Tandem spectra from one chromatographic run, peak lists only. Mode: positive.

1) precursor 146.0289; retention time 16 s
{"mz": [146.030, 144.062, 130.125, 130.085, 130.048, 128.084, 126.047, 122.072, 121.039, 110.001, 108.028, 98.098, 87.046, 86.060, 84.058, 84.042, 75.042], "intensity": [20, 23, 24, 100, 52, 19, 35, 17, 26, 21, 21, 15, 47, 25, 23, 72, 26]}

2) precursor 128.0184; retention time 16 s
{"mz": [128.018, 111.055, 110.077, 110.009, 86.993], "intensity": [100, 5, 9, 33, 11]}

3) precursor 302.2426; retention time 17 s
{"mz": [302.242, 300.187, 300.148, 286.137, 285.139, 284.148, 282.132, 258.120, 257.111, 256.130, 250.105, 244.173, 243.168, 231.084, 224.090, 224.039, 213.119, 198.090, 194.088, 190.090, 186.086, 184.109, 184.074, 176.072, 170.084, 164.070, 160.129, 133.057, 131.119, 123.089, 122.066, 118.084, 116.074, 114.067, 111.042, 84.082], "intensity": [54, 20, 26, 8, 11, 14, 7, 7, 20, 11, 8, 15, 100, 7, 7, 8, 12, 7, 7, 9, 11, 8, 7, 9, 7, 7, 8, 7, 9, 7, 11, 9, 7, 11, 8, 12]}

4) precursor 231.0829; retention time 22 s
{"mz": [231.084, 213.178, 213.076, 212.097, 208.968, 203.997, 198.089, 188.087, 187.058, 186.074, 186.036, 184.103, 178.026, 173.028, 170.067, 165.054, 163.008, 149.061, 147.118, 145.951, 142.046, 141.066, 132.064, 127.093, 126.088, 125.015, 116.068, 115.049, 111.067, 104.070, 101.072, 101.044, 100.049, 86.093, 85.011, 84.080], "intensity": [100, 3, 5, 3, 5, 4, 4, 3, 4, 8, 5, 5, 3, 5, 3, 4, 3, 3, 3, 4, 4, 4, 4, 3, 3, 4, 4, 3, 5, 4, 4, 3, 3, 3, 4, 7]}

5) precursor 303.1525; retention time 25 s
{"mz": [303.154, 301.147, 301.078, 299.984, 286.074, 285.087, 284.121, 279.012, 270.118, 267.099, 266.212, 241.104, 238.101, 238.014, 227.130, 225.113, 224.065, 206.082, 203.138, 201.093, 201.052, 194.091, 192.961, 186.110, 184.039, 180.103, 178.000, 165.104, 158.115, 149.057, 148.008, 139.999, 126.055, 126.019, 116.069, 84.079], "intensity": [100, 40, 12, 16, 12, 18, 13, 14, 14, 13, 18, 17, 17, 17, 15, 14, 19, 12, 16, 13, 16, 16, 13, 12, 16, 17, 13, 17, 12, 12, 11, 12, 21, 16, 13, 13]}

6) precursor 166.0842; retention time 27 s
{"mz": [166.081, 162.007, 149.061, 148.072, 147.034, 146.994, 142.043, 138.048, 124.087, 121.083, 120.080, 120.055, 119.047, 118.937, 116.974, 105.033, 102.963, 84.962, 83.046], "intensity": [100, 12, 5, 3, 4, 5, 5, 6, 5, 11, 90, 5, 5, 8, 4, 4, 6, 6, 6]}

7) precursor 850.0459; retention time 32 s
{"mz": [850.047, 818.099, 810.027, 809.057, 808.996, 808.002, 807.752, 719.534, 692.097, 676.988, 675.977, 655.988, 598.087, 563.965, 563.913, 553.994, 543.962, 507.553, 456.994, 452.508, 431.940, 398.010, 383.945, 359.950, 319.980, 299.913, 286.948, 248.907, 246.102, 245.942, 243.942, 238.949, 210.906, 205.061, 185.034, 164.961], "intensity": [49, 4, 4, 4, 18, 100, 3, 6, 4, 5, 18, 5, 5, 6, 4, 4, 8, 4, 3, 4, 7, 4, 9, 5, 5, 4, 4, 3, 4, 10, 3, 5, 4, 3, 3, 3]}

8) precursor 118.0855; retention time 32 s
{"mz": [118.085, 118.057, 117.072], "intensity": [100, 11, 11]}

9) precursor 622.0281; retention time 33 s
{"mz": [622.026, 583.029, 547.032, 540.004, 525.452, 511.876, 496.029, 477.989, 475.987, 453.097, 441.296, 427.071, 419.211, 415.977, 413.974, 353.961, 351.961, 331.932, 323.052, 311.949, 309.952, 297.972, 292.944, 287.947, 287.060, 284.873, 270.085, 251.047, 246.921, 245.938, 243.938, 227.930, 188.957, 185.993, 176.068, 168.970], "intensity": [100, 3, 4, 10, 3, 2, 2, 7, 4, 3, 3, 3, 3, 3, 3, 4, 4, 3, 3, 3, 2, 3, 2, 5, 3, 2, 3, 3, 6, 11, 2, 5, 3, 3, 2, 3]}

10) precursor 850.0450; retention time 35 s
{"mz": [850.045, 809.005, 808.926, 808.090, 808.000, 807.853, 696.874, 675.982, 671.072, 647.074, 621.231, 574.103, 563.960, 548.476, 543.945, 532.069, 510.044, 479.007, 471.959, 469.918, 458.030, 452.944, 380.828, 359.929, 347.045, 340.950, 334.165, 320.033, 309.149, 267.914, 246.924, 245.933, 214.074, 186.078, 174.966, 151.863], "intensity": [35, 22, 5, 3, 100, 5, 3, 6, 4, 4, 3, 5, 6, 5, 5, 4, 3, 4, 4, 4, 3, 4, 5, 4, 4, 4, 3, 3, 3, 4, 5, 3, 4, 3, 5, 3]}

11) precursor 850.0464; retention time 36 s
{"mz": [850.048, 809.006, 808.940, 807.997, 807.851, 754.112, 680.108, 675.981, 661.574, 659.593, 656.986, 655.965, 583.982, 563.976, 547.003, 520.917, 489.135, 460.978, 455.994, 451.952, 411.940, 377.018, 370.966, 368.981, 360.033, 345.988, 336.098, 324.115, 311.139, 304.996, 291.069, 277.701, 256.123, 249.951, 247.925, 234.965], "intensity": [38, 14, 3, 100, 5, 3, 5, 10, 4, 4, 5, 9, 5, 5, 4, 4, 3, 5, 4, 7, 4, 4, 3, 4, 3, 4, 4, 3, 5, 4, 4, 4, 4, 3, 3, 4]}

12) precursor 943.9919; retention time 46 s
{"mz": [943.993, 917.904, 904.982, 903.018, 857.182, 841.726, 806.733, 794.576, 722.904, 714.605, 659.504, 657.999, 631.515, 611.191, 609.041, 590.080, 564.342, 560.995, 550.729, 516.217, 498.508, 485.408, 475.125, 464.939, 446.995, 410.963, 382.939, 345.037, 337.101, 330.056, 276.004, 266.064, 237.082, 223.015, 178.050, 163.086], "intensity": [100, 16, 9, 9, 14, 11, 13, 10, 11, 10, 13, 13, 14, 11, 11, 12, 17, 11, 10, 12, 19, 9, 12, 12, 16, 14, 10, 14, 9, 12, 10, 9, 12, 10, 14, 11]}

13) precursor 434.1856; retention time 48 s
{"mz": [434.185, 424.937, 416.190, 415.070, 414.199, 391.127, 389.252, 379.995, 378.008, 376.170, 349.190, 341.080, 333.137, 323.157, 306.071, 298.128, 289.941, 264.103, 262.065, 258.094, 232.115, 222.156, 220.081, 218.088, 207.057, 203.133, 198.941, 196.028, 193.036, 169.101, 166.977, 159.047, 154.047, 126.037, 118.031, 93.882], "intensity": [100, 12, 10, 8, 8, 8, 8, 9, 8, 8, 9, 14, 8, 8, 12, 10, 8, 10, 8, 8, 8, 15, 8, 11, 9, 8, 10, 8, 8, 14, 8, 10, 8, 8, 8, 14]}

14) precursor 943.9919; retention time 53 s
{"mz": [943.992, 941.505, 903.467, 901.870, 754.174, 744.036, 718.471, 705.985, 693.074, 688.027, 682.791, 678.957, 677.962, 670.446, 658.370, 625.526, 621.547, 619.078, 619.028, 618.852, 576.129, 571.026, 507.493, 497.066, 476.933, 452.490, 452.331, 445.040, 435.986, 433.925, 425.215, 414.341, 343.086, 341.091, 170.116, 166.044], "intensity": [100, 7, 7, 8, 8, 10, 10, 7, 7, 7, 7, 11, 9, 8, 14, 6, 12, 12, 7, 7, 8, 7, 14, 7, 7, 7, 10, 7, 8, 7, 8, 8, 8, 11, 8, 7]}

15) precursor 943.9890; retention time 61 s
{"mz": [943.996, 940.985, 848.731, 836.992, 827.334, 823.968, 819.949, 810.246, 773.091, 738.123, 730.574, 730.501, 694.014, 672.591, 671.313, 665.918, 612.980, 610.495, 606.482, 601.447, 510.929, 497.006, 471.000, 458.015, 443.096, 429.479, 425.114, 417.150, 415.495, 358.987, 320.007, 298.008, 255.921, 253.021, 223.888, 166.126], "intensity": [100, 11, 9, 12, 9, 10, 12, 9, 9, 7, 8, 8, 12, 7, 7, 9, 8, 8, 9, 7, 10, 9, 8, 9, 8, 14, 9, 7, 9, 7, 8, 8, 8, 7, 9, 10]}

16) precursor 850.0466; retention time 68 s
{"mz": [850.040, 810.008, 809.004, 807.999, 807.941, 761.844, 754.018, 695.014, 685.009, 677.040, 676.976, 675.979, 670.743, 655.971, 563.969, 543.971, 543.940, 525.929, 500.991, 482.995, 471.986, 467.464, 459.980, 454.431, 431.954, 383.940, 355.113, 320.921, 306.111, 291.937, 248.920, 245.933, 244.948, 236.963, 220.033, 183.954], "intensity": [41, 3, 13, 100, 13, 3, 3, 3, 3, 5, 5, 9, 3, 4, 6, 4, 3, 3, 2, 4, 3, 3, 4, 2, 3, 3, 3, 3, 3, 2, 4, 5, 3, 5, 3, 3]}

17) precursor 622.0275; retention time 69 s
{"mz": [622.027, 565.770, 558.009, 556.045, 546.585, 540.005, 492.527, 480.164, 475.990, 470.000, 442.071, 439.092, 413.982, 402.468, 393.974, 368.996, 360.050, 353.967, 336.196, 331.956, 292.923, 291.936, 287.951, 282.111, 272.940, 271.932, 247.929, 245.927, 243.936, 239.017, 228.929, 226.961, 222.058, 125.990, 118.062, 90.078], "intensity": [100, 3, 7, 2, 3, 10, 3, 2, 4, 2, 2, 3, 4, 2, 4, 2, 2, 3, 3, 3, 4, 2, 3, 4, 2, 2, 4, 4, 5, 2, 3, 3, 3, 3, 3, 4]}

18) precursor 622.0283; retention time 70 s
{"mz": [622.028, 558.011, 540.014, 529.031, 520.001, 518.160, 486.965, 477.990, 476.011, 475.978, 462.207, 456.002, 452.067, 413.978, 409.429, 393.973, 373.964, 345.054, 331.954, 314.147, 297.004, 290.924, 290.142, 289.943, 287.944, 269.997, 269.932, 267.938, 247.930, 234.845, 232.920, 226.003, 217.996, 214.047, 212.915, 137.044], "intensity": [100, 5, 8, 3, 3, 4, 3, 3, 3, 4, 3, 4, 3, 3, 4, 4, 3, 3, 4, 3, 3, 4, 3, 11, 4, 3, 3, 3, 6, 3, 3, 3, 3, 3, 3, 4]}

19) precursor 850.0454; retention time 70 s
{"mz": [850.044, 808.998, 808.939, 807.999, 807.861, 784.599, 757.143, 737.568, 721.986, 693.985, 691.825, 678.021, 675.984, 655.967, 636.048, 621.188, 581.919, 571.475, 563.980, 563.069, 530.018, 523.975, 471.954, 411.938, 391.984, 379.003, 350.969, 345.042, 343.828, 342.929, 331.036, 319.936, 276.975, 274.033, 266.921, 243.947], "intensity": [25, 9, 4, 100, 4, 4, 4, 4, 4, 7, 4, 4, 10, 6, 4, 4, 4, 4, 6, 4, 4, 4, 4, 4, 4, 5, 4, 4, 4, 5, 4, 10, 5, 4, 6, 5]}

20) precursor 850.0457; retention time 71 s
{"mz": [850.053, 846.340, 811.040, 809.008, 808.904, 808.002, 807.878, 806.744, 799.075, 693.993, 676.984, 675.986, 675.938, 633.980, 598.134, 563.966, 543.963, 515.965, 511.557, 471.957, 464.040, 420.008, 415.319, 402.099, 359.938, 339.932, 332.971, 302.065, 299.926, 267.019, 247.935, 246.918, 229.953, 185.949, 129.098, 121.059], "intensity": [35, 3, 4, 20, 3, 100, 4, 4, 6, 5, 5, 17, 4, 4, 3, 6, 8, 3, 3, 4, 4, 3, 3, 3, 3, 4, 3, 3, 4, 3, 3, 3, 3, 4, 3, 3]}

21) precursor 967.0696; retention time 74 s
{"mz": [931.985, 927.579, 924.558, 923.018, 922.004, 921.923, 791.446, 789.982, 762.612, 740.511, 709.139, 679.001, 657.971, 656.904, 613.005, 559.117, 557.037, 555.987, 532.154, 525.024, 499.311, 497.380, 480.121, 453.062, 435.022, 407.089, 406.078, 403.439, 343.083, 339.945, 321.931, 311.000, 259.937, 248.911, 243.945, 182.997], "intensity": [4, 4, 5, 18, 100, 12, 4, 4, 5, 4, 4, 6, 5, 5, 5, 6, 7, 8, 4, 4, 6, 6, 4, 5, 4, 4, 7, 4, 4, 4, 4, 5, 4, 5, 5, 5]}

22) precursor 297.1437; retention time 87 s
{"mz": [297.141, 295.170, 278.099, 278.050, 276.007, 268.080, 262.079, 258.069, 251.145, 241.115, 239.112, 236.064, 234.039, 232.101, 229.074, 216.115, 210.096, 205.067, 202.104, 195.028, 194.097, 192.100, 192.025, 164.074, 161.066, 158.055, 148.117, 135.080, 134.104, 132.008, 131.084, 130.087, 126.054, 105.970, 90.054, 85.101], "intensity": [100, 16, 10, 9, 9, 10, 13, 9, 10, 10, 14, 12, 11, 13, 10, 14, 14, 13, 11, 10, 10, 12, 27, 9, 16, 10, 12, 11, 12, 10, 11, 10, 21, 10, 10, 13]}

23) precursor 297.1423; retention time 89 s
{"mz": [297.142, 295.155, 281.149, 279.133, 277.898, 275.062, 255.033, 251.140, 251.111, 237.074, 227.097, 222.075, 219.041, 210.110, 206.090, 194.113, 192.007, 186.044, 181.097, 178.080, 175.018, 172.076, 166.014, 162.088, 159.092, 153.101, 150.093, 144.107, 142.908, 142.088, 138.068, 135.046, 134.096, 121.027, 116.071, 106.063], "intensity": [100, 11, 6, 8, 9, 13, 7, 14, 7, 7, 10, 8, 10, 6, 11, 8, 7, 7, 7, 7, 9, 7, 6, 10, 7, 8, 7, 10, 8, 8, 7, 7, 7, 6, 7, 7]}

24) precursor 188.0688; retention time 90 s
{"mz": [188.067, 181.975, 170.057, 163.941, 157.074, 146.061, 145.104, 144.099, 144.080, 143.072, 142.031, 141.976, 141.955, 141.086, 141.053, 130.991, 119.972, 115.976, 113.056, 111.027, 105.933, 86.097], "intensity": [100, 9, 10, 12, 10, 20, 20, 11, 17, 11, 10, 16, 12, 10, 13, 9, 5, 15, 7, 10, 9, 9]}

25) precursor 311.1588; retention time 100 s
{"mz": [311.158, 309.178, 293.181, 293.007, 292.162, 286.141, 283.143, 270.120, 269.204, 268.206, 267.110, 265.128, 249.121, 247.048, 237.151, 225.085, 215.138, 211.109, 205.940, 197.130, 179.074, 171.034, 156.080, 154.083, 153.075, 148.985, 147.041, 144.079, 140.065, 140.035, 136.058, 126.088, 121.015, 112.083, 99.091, 81.033], "intensity": [100, 5, 3, 4, 3, 3, 3, 3, 2, 4, 3, 3, 2, 2, 3, 4, 3, 3, 2, 4, 3, 3, 5, 3, 3, 2, 3, 3, 4, 2, 3, 4, 2, 3, 2, 3]}

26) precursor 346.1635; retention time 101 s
{"mz": [346.165, 344.383, 344.221, 344.139, 344.094, 335.660, 320.186, 299.092, 285.137, 284.128, 272.065, 270.135, 270.103, 254.102, 253.083, 246.117, 231.106, 190.047, 187.100, 185.082, 184.109, 184.076, 183.119, 183.061, 177.078, 167.080, 156.103, 156.073, 154.086, 144.101, 138.089, 137.018, 135.027, 127.042, 121.062, 83.089], "intensity": [100, 8, 20, 37, 11, 19, 10, 8, 20, 24, 8, 13, 8, 9, 8, 10, 9, 10, 9, 16, 8, 9, 8, 8, 9, 12, 10, 12, 9, 8, 9, 9, 9, 9, 11, 13]}

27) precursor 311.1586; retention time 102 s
{"mz": [311.157, 309.189, 309.141, 298.006, 294.101, 290.125, 274.139, 269.190, 268.132, 267.161, 266.110, 262.104, 260.094, 251.109, 250.078, 221.095, 213.044, 210.022, 191.119, 184.136, 182.057, 167.087, 164.075, 156.074, 156.048, 152.061, 145.094, 144.089, 140.071, 137.110, 137.057, 132.072, 131.095, 130.083, 115.051, 97.030], "intensity": [100, 8, 6, 5, 8, 5, 6, 11, 5, 7, 9, 5, 6, 7, 5, 5, 6, 5, 5, 5, 7, 5, 5, 5, 5, 5, 6, 6, 14, 5, 5, 4, 5, 14, 5, 5]}

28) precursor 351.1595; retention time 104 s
{"mz": [351.155, 349.162, 349.130, 335.123, 333.097, 323.113, 320.680, 308.110, 306.097, 304.168, 302.068, 288.120, 288.091, 287.121, 268.160, 265.130, 263.142, 235.089, 214.101, 208.059, 193.095, 187.085, 185.089, 174.095, 163.042, 157.165, 154.056, 152.054, 144.081, 142.085, 139.078, 127.078, 122.025, 120.081, 115.048, 114.066], "intensity": [100, 87, 93, 35, 23, 25, 27, 24, 26, 27, 28, 23, 39, 23, 39, 31, 34, 24, 25, 26, 30, 23, 23, 24, 23, 24, 25, 27, 33, 36, 23, 28, 24, 32, 48, 97]}

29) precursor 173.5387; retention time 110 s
{"mz": [171.023, 170.019, 169.976, 168.913, 163.980, 162.031, 161.994, 161.044, 161.011, 156.104, 156.013, 155.041, 154.029, 152.006, 150.014, 149.958, 149.041, 148.037, 148.012, 147.014, 144.015, 139.024, 132.010, 131.973, 130.001, 129.061, 128.076, 123.043, 115.075, 113.962, 111.080, 108.989, 91.040], "intensity": [10, 50, 6, 8, 8, 63, 9, 7, 100, 17, 12, 7, 9, 10, 30, 8, 20, 59, 4, 16, 11, 9, 11, 7, 11, 7, 9, 6, 8, 17, 15, 7, 9]}

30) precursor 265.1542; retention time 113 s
{"mz": [265.157, 263.140, 253.122, 248.125, 248.102, 247.080, 246.087, 243.157, 243.133, 243.051, 224.124, 221.098, 211.082, 205.049, 202.084, 188.074, 167.045, 166.086, 162.053, 161.068, 151.074, 145.049, 144.079, 137.082, 132.103, 129.102, 122.089, 120.079, 116.066, 109.064, 80.008], "intensity": [100, 25, 19, 25, 26, 32, 14, 14, 15, 15, 24, 15, 17, 16, 17, 24, 24, 15, 15, 17, 33, 18, 14, 17, 19, 28, 15, 40, 19, 20, 20]}

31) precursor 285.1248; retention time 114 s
{"mz": [285.122, 283.165, 283.097, 277.124, 266.132, 266.091, 265.150, 265.116, 257.071, 256.970, 254.023, 248.191, 239.141, 236.127, 213.106, 206.090, 203.072, 191.022, 187.026, 183.150, 182.115, 182.076, 171.110, 159.120, 145.063, 143.117, 137.060, 129.108, 125.056, 123.089, 118.064, 116.069, 107.045, 83.050], "intensity": [100, 18, 18, 16, 15, 12, 12, 10, 11, 10, 10, 11, 11, 11, 10, 10, 11, 12, 9, 15, 10, 10, 10, 10, 10, 25, 17, 14, 9, 9, 11, 22, 11, 11]}

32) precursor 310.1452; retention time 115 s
{"mz": [310.147, 308.179, 308.126, 294.190, 292.168, 292.132, 290.159, 287.086, 280.097, 268.158, 266.092, 265.156, 264.137, 264.101, 259.050, 250.138, 248.144, 239.779, 230.102, 229.158, 220.098, 211.105, 208.069, 178.082, 178.062, 177.037, 173.117, 173.036, 165.043, 164.073, 156.078, 146.025, 136.054, 133.104, 129.071, 87.045], "intensity": [100, 9, 8, 5, 8, 4, 4, 5, 5, 4, 6, 5, 6, 6, 6, 4, 9, 6, 4, 5, 5, 10, 5, 8, 5, 6, 5, 5, 6, 5, 6, 21, 7, 9, 4, 5]}

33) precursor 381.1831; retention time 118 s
{"mz": [381.178, 379.215, 379.161, 379.111, 370.135, 366.117, 333.133, 320.117, 311.204, 308.160, 308.040, 302.159, 287.206, 273.192, 272.087, 264.144, 249.073, 247.136, 226.110, 223.091, 218.024, 217.060, 207.089, 206.111, 201.120, 199.055, 184.065, 182.081, 180.104, 179.035, 156.074, 150.115, 145.040, 140.068, 123.048, 108.123], "intensity": [100, 14, 27, 18, 13, 11, 19, 17, 10, 13, 10, 13, 14, 10, 10, 17, 11, 13, 18, 12, 10, 20, 11, 11, 13, 12, 16, 16, 10, 13, 15, 10, 10, 12, 12, 10]}

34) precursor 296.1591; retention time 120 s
{"mz": [296.161, 294.165, 284.050, 280.058, 279.164, 276.073, 274.712, 261.106, 251.964, 248.125, 241.011, 234.129, 234.078, 226.083, 223.083, 220.096, 219.118, 216.987, 198.095, 193.100, 180.098, 178.092, 170.043, 162.104, 160.087, 152.058, 140.078, 139.112, 134.111, 130.090, 122.063, 117.072, 111.044, 108.093, 95.046, 81.033], "intensity": [100, 13, 9, 9, 12, 9, 10, 11, 9, 9, 7, 8, 7, 7, 13, 8, 7, 9, 7, 10, 11, 11, 8, 19, 8, 10, 8, 8, 7, 8, 9, 18, 7, 10, 8, 12]}

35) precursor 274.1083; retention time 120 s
{"mz": [261.054, 255.110, 250.152, 244.101, 243.102, 240.122, 239.088, 237.082, 230.187, 225.951, 225.054, 215.051, 214.136, 214.110, 210.118, 187.066, 185.121, 183.083, 176.088, 164.068, 160.070, 159.055, 154.032, 153.116, 152.059, 150.062, 145.104, 144.066, 135.992, 134.102, 132.086, 130.073, 110.068, 109.981, 100.083, 84.082], "intensity": [83, 83, 79, 64, 68, 64, 66, 72, 85, 57, 70, 87, 72, 74, 60, 64, 62, 55, 68, 53, 89, 62, 72, 72, 70, 55, 68, 74, 96, 66, 55, 55, 100, 60, 70, 64]}

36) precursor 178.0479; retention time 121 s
{"mz": [178.048, 167.020, 163.099, 162.055, 162.015, 155.056, 146.107, 130.991, 123.042, 91.053, 87.044], "intensity": [100, 3, 8, 4, 5, 6, 5, 5, 4, 5, 6]}

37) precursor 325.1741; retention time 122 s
{"mz": [325.174, 323.166, 323.122, 309.191, 308.152, 307.162, 306.181, 295.090, 265.135, 260.187, 237.049, 227.070, 225.122, 224.118, 217.130, 212.134, 211.003, 207.110, 194.080, 189.095, 181.095, 180.064, 172.824, 163.083, 161.102, 151.089, 151.050, 149.104, 149.028, 147.067, 136.083, 132.081, 126.051, 123.046, 110.071, 86.095], "intensity": [100, 7, 4, 2, 2, 4, 2, 2, 3, 2, 3, 3, 11, 2, 2, 2, 2, 7, 2, 3, 2, 4, 2, 2, 2, 2, 4, 2, 3, 2, 3, 2, 3, 2, 3, 2]}

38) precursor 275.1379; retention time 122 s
{"mz": [275.138, 273.176, 269.183, 258.079, 257.132, 256.171, 255.171, 254.036, 253.052, 241.048, 237.158, 235.080, 234.961, 234.087, 230.074, 214.141, 210.051, 208.244, 201.068, 193.047, 192.016, 185.069, 177.024, 176.114, 168.073, 164.116, 164.013, 158.071, 152.076, 132.083, 130.071, 126.127, 122.076, 121.102, 107.048, 95.010], "intensity": [100, 9, 5, 4, 4, 7, 7, 4, 4, 5, 4, 5, 5, 5, 6, 5, 4, 8, 6, 5, 4, 6, 4, 4, 8, 6, 6, 4, 7, 6, 6, 6, 4, 5, 5, 4]}

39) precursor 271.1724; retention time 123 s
{"mz": [271.171, 269.171, 251.153, 250.169, 229.202, 212.175, 206.119, 193.078, 192.071, 191.069, 189.131, 176.046, 166.087, 165.089, 157.081, 156.121, 155.116, 151.072, 150.067, 149.061, 148.050, 147.045, 145.098, 135.046, 129.138, 112.113, 107.048, 84.083], "intensity": [25, 3, 2, 2, 10, 4, 6, 3, 7, 100, 18, 2, 3, 29, 2, 2, 16, 3, 18, 4, 3, 10, 2, 5, 5, 11, 24, 3]}

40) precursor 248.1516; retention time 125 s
{"mz": [248.152, 229.204, 227.146, 226.097, 225.090, 217.087, 213.114, 211.071, 210.067, 207.074, 205.116, 204.105, 203.145, 203.095, 197.124, 190.029, 187.052, 182.069, 181.067, 178.074, 167.088, 163.112, 155.118, 148.113, 146.059, 145.063, 131.051, 130.064, 129.136, 119.046, 112.112, 107.049, 101.068, 91.049, 84.079, 83.037], "intensity": [100, 28, 3, 10, 79, 3, 5, 2, 8, 3, 3, 3, 3, 3, 7, 2, 3, 7, 3, 4, 3, 2, 31, 3, 3, 3, 5, 4, 9, 4, 10, 4, 3, 4, 4, 3]}

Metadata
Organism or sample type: Mus musculus
MS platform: maXis
Sample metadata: material: feces
Study: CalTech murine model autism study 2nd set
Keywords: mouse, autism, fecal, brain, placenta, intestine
